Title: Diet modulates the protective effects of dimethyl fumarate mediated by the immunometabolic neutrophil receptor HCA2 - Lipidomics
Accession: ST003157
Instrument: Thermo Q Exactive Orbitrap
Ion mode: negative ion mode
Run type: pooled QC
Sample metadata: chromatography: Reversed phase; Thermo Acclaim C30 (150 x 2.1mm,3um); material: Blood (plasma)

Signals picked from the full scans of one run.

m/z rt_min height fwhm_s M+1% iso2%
483.799 0.28 6.4e4 7 - -
469.783 0.28 6.0e4 7 - -
469.782 0.77 4.1e4 7 - -
483.798 0.77 3.8e4 7 - -
1343.717 1.22 5.3e5 12 68 -
1607.872 1.22 4.8e5 12 72 67
510.881 1.22 4.7e5 10 - -
1651.899 1.22 4.6e5 10 84 61
568.839 1.22 4.1e5 7 - -
1533.750 1.22 2.8e5 12 - -
1431.770 1.25 6.5e5 12 72 55
1387.742 1.25 6.3e5 12 - -
1563.846 1.25 5.9e5 12 73 70
1519.821 1.25 5.9e5 12 78 68
1475.794 1.25 5.5e5 12 85 73
498.766 1.25 5.3e5 6 - -
1299.689 1.25 5.0e5 12 - -
566.753 1.25 4.7e5 8 - -
558.810 1.25 4.4e5 10 - -
496.769 1.25 4.4e5 6 - -
472.763 1.25 4.3e5 8 - -
576.781 1.25 4.0e5 6 - -
546.695 1.25 4.0e5 8 - -
490.823 1.25 3.8e5 10 - -
1255.665 1.25 3.7e5 12 - -
1389.745 1.25 3.4e5 12 54 -
594.842 1.25 3.3e5 10 - -
1489.725 1.25 3.1e5 10 - -
464.731 1.25 2.9e5 8 - -
1211.638 1.25 2.9e5 12 - -
526.855 1.25 2.7e5 10 - -
462.734 1.25 2.6e5 8 - -
588.679 1.25 2.6e5 8 - -
1696.932 1.25 2.5e5 12 - -
1535.752 1.25 2.4e5 8 - -
586.811 1.25 2.3e5 10 - -
1665.831 1.25 2.2e5 6 - -
306.919 1.25 1.1e5 8 - -
518.606 1.28 6.3e5 8 - -
828.369 1.28 6.2e5 6 - -
578.562 1.28 5.5e5 8 - -
500.636 1.28 4.9e5 8 - -
458.651 1.28 4.8e5 8 - -
502.632 1.28 4.7e5 8 - -
444.673 1.28 4.5e5 8 - -
488.736 1.28 4.1e5 8 - -
548.693 1.28 3.7e5 8 - -
572.698 1.28 3.4e5 8 - -
470.676 1.28 3.3e5 8 - -
480.705 1.28 2.8e5 8 - -
359.119 1.28 2.7e5 7 - -
1740.956 1.28 2.5e5 12 - -
490.734 1.28 2.3e5 8 - -
454.702 1.28 2.2e5 8 - -
278.829 1.28 1.7e5 8 - -
395.095 1.32 4.1e5 16 - -
333.007 1.32 1.8e5 13 - -
364.023 1.32 1.8e5 9 - -
321.043 1.36 4.5e5 14 - -
398.101 1.40 9.0e5 13 - -
373.003 1.40 8.9e5 8 - -
351.021 1.40 7.4e5 11 - -
414.987 1.40 5.6e5 8 - -
277.073 1.40 5.6e5 8 - -
393.254 1.40 5.2e5 11 - -
418.999 1.40 5.0e5 8 - -
366.986 1.40 4.1e5 11 - -
1388.746 1.40 3.9e5 15 - -
428.111 1.40 3.5e5 16 - -
281.139 1.40 3.1e5 13 - -
412.116 1.40 2.3e5 13 - -
582.272 1.44 8.3e5 11 - -
496.274 1.44 5.5e5 15 - -
273.073 1.44 3.7e5 15 - -
269.075 1.44 2.9e5 11 - -
291.075 1.44 2.3e5 13 - -
291.066 1.44 1.9e5 13 - -
388.977 1.44 1.1e5 19 - -
333.023 1.44 9.7e4 13 - -
279.127 1.48 3.2e5 10 - -
517.283 1.48 3.0e5 13 - -
349.000 1.48 1.8e5 20 - -
368.984 1.48 9.9e4 22 - -
313.056 1.48 8.5e4 10 - -
439.246 1.54 6.9e5 12 31 -
283.155 1.54 4.4e5 19 - -
347.003 1.54 3.7e5 30 - -
449.275 1.54 3.5e5 12 - -
665.089 1.54 3.0e5 24 - -
359.189 1.54 2.5e5 15 - -
649.120 1.54 2.1e5 25 - -
345.207 1.54 1.9e5 9 - -
725.025 1.54 1.5e5 16 - -
321.137 1.54 1.3e5 11 - -
315.041 1.58 7.8e5 58 - -
300.005 1.58 5.4e5 39 - -
331.191 1.58 3.4e5 9 - -
453.285 1.58 2.8e5 8 - -
709.055 1.58 2.1e5 17 - -
687.072 1.58 2.1e5 16 - -
